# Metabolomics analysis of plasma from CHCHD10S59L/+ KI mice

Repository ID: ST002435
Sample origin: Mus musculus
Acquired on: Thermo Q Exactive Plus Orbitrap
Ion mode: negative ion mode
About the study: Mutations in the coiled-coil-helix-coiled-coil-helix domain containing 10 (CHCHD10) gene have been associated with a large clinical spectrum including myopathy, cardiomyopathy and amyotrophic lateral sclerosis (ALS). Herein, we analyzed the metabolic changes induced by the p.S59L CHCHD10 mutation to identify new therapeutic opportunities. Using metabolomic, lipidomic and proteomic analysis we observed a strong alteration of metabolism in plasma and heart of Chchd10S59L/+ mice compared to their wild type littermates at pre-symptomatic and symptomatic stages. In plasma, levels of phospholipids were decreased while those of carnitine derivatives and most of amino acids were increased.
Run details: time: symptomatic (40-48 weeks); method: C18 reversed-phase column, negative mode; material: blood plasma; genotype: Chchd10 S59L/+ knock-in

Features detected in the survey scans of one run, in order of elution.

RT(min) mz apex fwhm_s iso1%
1.15 672.064 1.2e6 5 27
1.15 417.083 8.4e5 6 22
1.15 75.007 1.1e6 5 -
1.15 333.004 5.7e5 9 -
1.15 129.018 2.2e5 13 -
1.16 99.924 5.7e5 8 -
1.16 390.065 1.8e5 6 -
1.16 443.921 1.1e6 6 31
1.16 290.949 4.8e5 6 -
1.16 418.964 3.8e5 20 -
1.16 343.823 2.0e5 4 -
1.16 415.067 5.3e5 5 -
1.16 692.006 3.7e5 7 -
1.16 622.133 3.6e5 7 -
1.16 148.043 3.2e5 4 -
1.16 685.004 2.8e5 5 -
1.16 387.037 2.6e5 3 -
1.16 94.980 2.5e5 6 -
1.16 341.002 2.4e5 6 -
1.17 687.003 8.5e5 5 32
1.17 630.993 3.5e5 9 -
1.17 786.975 2.8e5 6 -
1.17 674.039 6.1e5 7 -
1.17 212.023 2.1e5 3 -
1.17 67.274 1.9e5 3 -
1.18 136.898 3.0e5 5 -
1.18 160.024 8.0e5 9 -
1.18 138.889 4.5e5 3 -
1.18 691.004 4.4e5 5 -
1.18 632.092 4.3e5 3 -
1.18 646.088 3.6e5 5 -
1.19 99.924 1.0e6 2 -
1.19 274.077 3.3e5 5 -
1.19 426.986 2.9e5 5 -
1.19 180.981 2.0e5 3 -
1.19 86.023 2.0e5 3 -
1.19 259.951 2.7e5 3 -
1.19 300.041 2.5e5 2 -
1.19 143.034 1.8e5 4 -
1.20 291.216 8.6e5 7 -
1.20 116.034 6.1e5 4 -
1.20 88.039 4.8e5 4 -
1.20 344.164 2.3e5 5 -
1.20 394.012 1.8e5 2 -
1.20 111.019 1.1e6 5 -
1.20 119.034 7.3e5 11 -
1.20 243.062 6.8e5 5 -
1.20 103.002 2.6e5 5 -
1.20 89.001 4.9e5 1 -
1.20 126.904 2.9e5 6 -
1.20 185.948 2.1e5 3 -
1.21 60.595 2.2e5 2 -
1.21 72.992 3.7e5 5 -
1.21 233.030 2.2e5 2 -
1.22 290.952 1.0e6 6 -
1.22 184.985 7.6e5 11 -
1.22 179.055 5.3e5 10 -
1.22 445.096 4.9e5 7 -
1.22 88.038 4.5e5 2 -
1.22 579.084 4.2e5 14 -
1.22 163.024 2.8e5 4 -
1.22 187.001 2.6e5 2 -
1.22 117.918 6.7e5 4 -
1.22 168.980 3.6e5 3 -
1.22 189.949 3.4e5 5 -
1.22 59.012 2.6e5 14 -
1.23 118.926 4.4e5 6 -
1.23 245.966 2.3e5 2 -
1.23 244.968 1.1e6 4 -
1.23 103.919 1.1e6 13 -
1.23 641.090 8.1e5 17 -
1.23 144.959 5.1e5 4 -
1.23 131.009 3.0e5 2 -
1.23 293.034 2.4e5 3 -
1.24 88.039 6.9e5 3 -
1.24 78.971 2.8e5 21 -
1.24 59.011 2.3e5 16 -
1.24 235.557 2.2e5 1 -
1.24 173.056 3.9e5 7 -
1.24 71.012 9.4e5 3 -
1.24 300.006 9.0e5 17 -
1.24 201.038 5.8e5 5 -
1.24 100.925 5.6e5 4 -
1.24 125.000 3.7e5 5 -
1.24 199.978 3.1e5 3 -
1.24 306.936 3.0e5 3 -
1.24 131.034 2.9e5 2 -
1.25 113.925 7.8e5 4 -
1.25 244.972 4.6e5 2 -
1.25 269.089 4.4e5 3 -
1.25 204.950 3.9e5 5 -
1.25 373.009 3.6e5 6 -
1.25 495.093 3.6e5 4 -
1.25 502.997 3.3e5 5 -
1.25 97.930 2.6e5 3 -
1.25 186.045 5.2e5 7 -
1.25 508.995 3.8e5 6 -
1.25 58.004 2.5e5 9 -
1.26 393.013 9.7e5 13 -
1.26 165.040 7.6e5 17 -
1.26 209.030 6.7e5 5 -
1.26 104.927 6.6e5 16 -
1.26 445.580 5.3e5 6 -
1.26 659.071 3.8e5 3 -
1.26 226.976 3.5e5 7 -
1.26 86.023 2.9e5 3 -
1.27 116.070 8.8e5 4 -
1.27 187.072 6.9e5 9 -
1.27 188.092 4.0e5 3 -
1.27 203.067 3.6e5 2 -
1.27 65.280 2.1e5 1 -
1.27 291.215 1.1e6 6 -
1.27 241.974 6.6e5 5 -
1.27 89.001 5.8e5 4 -
1.27 353.996 3.8e5 5 -
1.27 274.077 3.3e5 10 -
1.27 60.595 2.9e5 4 -
1.28 628.092 3.3e5 2 -
1.28 642.094 2.7e5 3 -
1.28 343.004 1.2e6 21 -
1.28 89.046 5.6e5 5 -
1.28 622.133 3.3e5 13 -
1.28 113.023 2.8e5 9 -
1.28 278.125 9.5e5 4 -
1.28 315.042 9.0e5 14 -
1.28 644.089 6.3e5 17 -
1.28 635.095 4.5e5 9 -
1.29 632.092 5.0e5 5 -
1.29 290.945 3.0e5 3 -
1.29 145.050 2.2e5 2 -
1.29 291.731 2.3e5 5 -
1.30 58.004 2.8e5 13 -
1.30 88.038 6.7e5 2 -
1.30 185.948 2.6e5 3 -
1.30 607.133 2.3e5 7 -
1.30 177.040 2.1e5 2 -
1.30 481.094 2.1e5 1 -
1.32 88.038 6.3e5 1 -
1.32 168.017 4.0e5 4 -
1.32 390.054 3.4e5 7 -
1.32 290.691 2.0e5 2 -
1.32 290.953 1.1e6 5 -
1.32 401.107 2.9e5 2 -
1.33 99.924 1.1e6 2 -
1.33 159.113 8.2e5 12 -
1.33 147.029 1.1e6 6 -
1.33 88.038 5.8e5 3 -
1.33 72.992 3.0e5 3 -
1.33 86.023 2.3e5 3 -
1.34 203.103 6.6e5 10 -
1.34 157.097 4.4e5 4 -
1.34 415.963 2.0e5 2 -
1.34 183.015 7.8e5 4 -
1.35 98.948 8.4e5 6 -
1.35 88.987 5.5e5 9 -
1.35 248.097 2.8e5 9 -
1.35 225.061 2.6e5 9 -
1.35 117.018 2.3e5 5 -
1.35 103.919 9.6e5 3 -
1.35 341.002 3.7e5 5 -
1.35 143.082 3.3e5 15 -
1.35 353.997 3.1e5 6 -
1.35 100.945 2.0e5 8 -
1.35 103.039 1.9e5 5 -
1.36 585.180 9.8e5 12 18
1.36 174.040 6.3e5 6 -
1.36 133.013 3.9e5 5 -
1.36 145.923 3.1e5 11 -
1.36 642.093 2.8e5 5 -
1.36 203.997 2.8e5 4 -
1.36 67.274 2.3e5 2 -
1.36 627.091 7.5e5 17 -
1.36 133.923 2.5e5 6 -
1.36 86.023 2.0e5 3 -
1.37 290.693 1.9e5 1 -
1.38 88.039 5.1e5 2 -
1.38 99.924 9.8e5 18 -
1.38 628.094 3.4e5 5 -
1.38 412.965 2.7e5 3 -
1.38 344.164 2.3e5 2 -
1.40 661.097 7.7e5 10 -
1.40 88.038 4.1e5 1 -
1.40 217.016 2.3e5 4 -
1.40 173.056 1.8e5 4 -
1.41 290.954 6.6e5 5 -
1.41 194.027 2.0e5 4 -
1.41 662.100 3.1e5 2 -
1.41 88.011 2.4e5 4 -
1.41 190.949 2.0e5 6 -
1.41 85.028 4.1e5 3 -
1.41 88.039 3.4e5 1 -
1.41 348.006 2.4e5 5 -
1.42 333.004 2.7e5 19 -
1.42 343.825 1.9e5 4 -
1.42 135.030 3.5e5 4 -
1.42 117.018 1.9e5 4 -
1.43 646.089 3.7e5 16 -
1.43 483.111 3.6e5 5 -
1.43 373.009 3.3e5 14 -
1.43 58.302 2.2e5 6 -
1.43 85.028 3.4e5 4 -
1.44 129.018 8.7e5 7 -
1.44 231.062 1.8e5 10 -
1.44 691.059 1.2e6 5 25
1.44 547.151 1.9e5 5 -
1.45 173.008 1.2e6 7 -
1.45 447.959 4.9e5 5 -
1.45 291.212 4.2e5 6 -
1.45 505.093 3.0e5 6 -
1.45 692.006 2.7e5 6 -
1.45 444.922 2.0e5 5 -
1.45 239.077 1.8e5 9 -
1.45 697.001 1.7e5 4 -
1.45 445.981 2.8e5 6 -
1.45 351.057 2.5e5 9 -
1.45 659.072 2.1e5 4 -
1.45 672.064 1.8e5 3 -
1.46 184.954 8.8e5 7 -
1.46 538.084 5.0e5 4 -
1.46 714.010 2.4e5 14 -
1.47 314.070 2.5e5 4 -
1.47 78.958 2.4e5 6 -
1.47 203.067 2.1e5 8 -
1.47 379.972 2.2e5 10 -
1.47 425.006 1.9e5 3 -
1.48 145.036 3.8e5 3 -
1.48 458.110 5.9e5 4 -
1.48 649.085 4.5e5 5 -
1.48 348.061 2.1e5 6 -
1.48 580.142 1.8e5 5 -
1.49 75.007 1.2e6 447 -
1.49 645.089 1.1e6 8 -
1.49 135.894 9.7e5 4 -
1.49 101.023 8.3e5 5 -
1.49 329.031 2.9e5 8 -
1.49 393.013 2.6e5 4 -
1.49 443.921 7.4e5 14 -
1.49 175.072 6.3e5 15 -
1.49 647.086 5.5e5 7 -
1.49 351.998 9.0e5 21 -
1.49 217.083 1.8e5 5 -
1.50 157.061 3.3e5 30 -
1.50 117.918 2.9e5 5 -
1.50 155.009 2.1e5 5 -
1.50 168.013 1.9e5 9 -
1.51 289.937 4.2e5 6 -
1.51 158.900 2.3e5 7 -
1.51 78.958 2.3e5 11 -
1.51 315.885 2.1e5 5 -
1.51 118.926 4.4e5 10 -
1.51 279.909 3.1e5 5 -
1.51 401.954 2.4e5 8 -
1.52 116.034 4.9e5 7 -
1.52 698.000 4.8e5 6 33
1.52 648.088 2.9e5 5 -
1.52 255.060 1.9e5 11 -
1.53 197.902 2.7e5 2 -
1.53 132.922 2.4e5 5 -
1.53 310.097 8.0e5 6 -
1.53 701.996 1.9e5 8 -
1.54 220.065 2.1e5 5 -
1.54 193.839 8.4e5 6 7
1.55 244.940 3.9e5 7 -
1.55 132.899 2.3e5 4 -
1.55 148.043 2.1e5 4 -
1.55 374.979 2.0e5 4 -
1.55 155.009 1.8e5 3 -
1.55 118.932 1.7e5 8 -
1.55 381.006 2.5e5 16 -
1.55 146.017 2.1e5 10 -
1.55 214.849 2.0e5 5 -
1.55 197.835 2.0e5 5 -
1.55 411.983 1.8e5 11 33
1.56 195.836 3.0e5 6 -
1.56 352.014 2.6e5 11 -
1.56 216.845 2.3e5 5 -
1.56 546.012 1.8e5 6 -
1.57 200.949 2.4e5 7 -
1.57 176.874 1.8e5 7 -
1.58 191.842 5.9e5 6 -
1.58 177.040 2.0e5 8 -
1.58 172.829 9.0e5 11 17
1.58 321.967 2.7e5 12 -
1.58 288.121 1.9e5 4 -
1.59 114.933 7.8e5 14 -
1.59 199.072 2.2e5 7 -
1.59 133.050 2.0e5 10 -
1.59 227.894 1.7e5 9 -
1.59 351.016 2.4e5 15 -
1.59 225.897 5.1e5 8 -
1.59 229.047 5.0e5 7 -
1.60 307.853 2.2e5 3 -
1.60 261.851 2.0e5 6 -
1.60 218.817 6.0e5 6 -
1.60 331.996 3.1e5 24 -
1.60 277.842 2.5e5 3 -
1.61 460.923 7.3e5 8 -
1.61 71.012 6.3e5 5 -
1.61 220.814 6.3e5 5 -
1.61 207.836 5.2e5 4 -
1.61 205.839 4.5e5 4 -
1.61 213.889 3.5e5 4 -
1.61 286.993 3.0e5 18 -
1.61 269.879 2.8e5 4 -
1.61 61.987 2.7e5 19 -
1.61 305.856 2.3e5 3 -
1.61 222.811 2.0e5 6 -
1.61 275.845 2.6e5 3 -
1.61 215.886 2.6e5 3 -
1.61 311.883 1.9e5 2 -
1.61 271.877 1.9e5 3 -
1.62 292.872 4.6e5 3 -
1.62 272.958 2.6e5 3 -
1.62 371.001 5.7e5 24 -
1.63 250.952 2.2e5 3 -
1.64 268.044 2.0e5 4 -
1.64 315.953 1.9e5 5 -
1.65 227.960 8.3e5 4 -
1.65 331.072 4.8e5 5 13
1.65 292.926 2.1e5 5 -
1.65 348.018 1.8e5 4 -
1.65 144.922 6.0e5 9 -
1.65 132.899 2.5e5 3 -
1.65 430.069 2.3e5 3 -
1.66 301.026 5.0e5 5 -
1.66 155.865 3.7e5 5 -
1.66 214.950 2.1e5 2 -
1.66 257.947 1.7e5 5 -
1.66 153.868 6.0e5 5 -
1.66 235.919 4.4e5 4 -
1.66 323.935 3.8e5 4 -
1.66 217.944 3.3e5 3 26
1.66 298.974 3.2e5 4 -
1.66 354.013 2.9e5 13 -
1.66 199.941 2.4e5 5 -
1.66 358.047 2.0e5 4 -
1.66 137.891 1.9e5 3 -
1.67 130.086 7.5e5 5 11
1.67 432.121 5.9e5 3 20
1.67 337.003 4.7e5 4 20
1.67 273.002 4.5e5 4 -
1.67 196.028 3.1e5 9 -
1.67 290.929 2.4e5 4 -
1.67 304.034 2.3e5 4 -
1.67 484.004 2.2e5 4 30
1.67 412.061 2.1e5 3 -
1.67 236.969 1.8e5 5 -
1.67 347.031 6.6e5 4 -
1.67 275.010 3.8e5 7 -
1.67 124.006 2.4e5 5 -
1.67 646.028 2.0e5 4 39
1.67 174.977 1.8e5 6 -
1.67 251.913 8.0e5 6 -
1.67 206.915 2.7e5 5 -
1.67 185.006 1.9e5 5 -
1.68 323.029 1.0e6 11 -
1.68 99.924 5.6e5 4 -
1.68 253.910 2.7e5 6 -
1.68 256.105 2.6e5 4 -
1.68 114.933 7.3e5 13 -
1.68 200.971 3.3e5 6 -
1.69 259.963 4.0e5 6 -
1.69 275.866 2.0e5 4 -
1.69 295.005 1.8e5 25 -
1.69 233.947 6.8e5 9 -
1.69 118.926 4.5e5 6 -
1.70 281.855 7.8e5 7 6
1.70 356.007 3.2e5 15 12
1.70 267.899 2.5e5 5 -
1.70 245.878 1.8e5 6 -
1.70 160.061 3.4e5 5 -
1.70 198.808 2.0e5 10 -
1.71 223.918 1.8e5 10 -
1.72 193.815 4.0e5 8 -
1.72 201.802 8.2e5 10 -
1.72 210.019 3.6e5 10 -
1.72 162.838 4.8e5 15 -
1.72 156.894 1.8e5 200 -
1.73 367.011 9.7e5 26 -
1.73 368.010 8.7e5 25 -
1.73 185.056 3.5e5 6 -
1.73 283.995 1.8e5 23 -
1.74 118.926 4.0e5 8 -
1.74 255.822 6.7e5 77 -
1.74 160.841 4.8e5 14 -
1.75 257.819 6.6e5 71 -
1.76 215.886 3.9e5 11 -
1.76 235.072 2.4e5 4 17
1.76 122.893 6.8e5 11 -
1.76 178.017 6.3e5 10 7
1.76 460.923 4.4e5 11 -
1.76 125.872 2.0e5 11 -
1.77 197.902 4.6e5 11 -
1.77 129.018 2.6e5 12 -
1.77 143.034 2.2e5 20 -
1.77 259.816 2.2e5 66 -
1.78 261.851 3.8e5 11 -
1.78 124.890 2.2e5 11 -
1.78 307.178 1.7e5 3 -
1.78 188.056 6.9e5 5 8
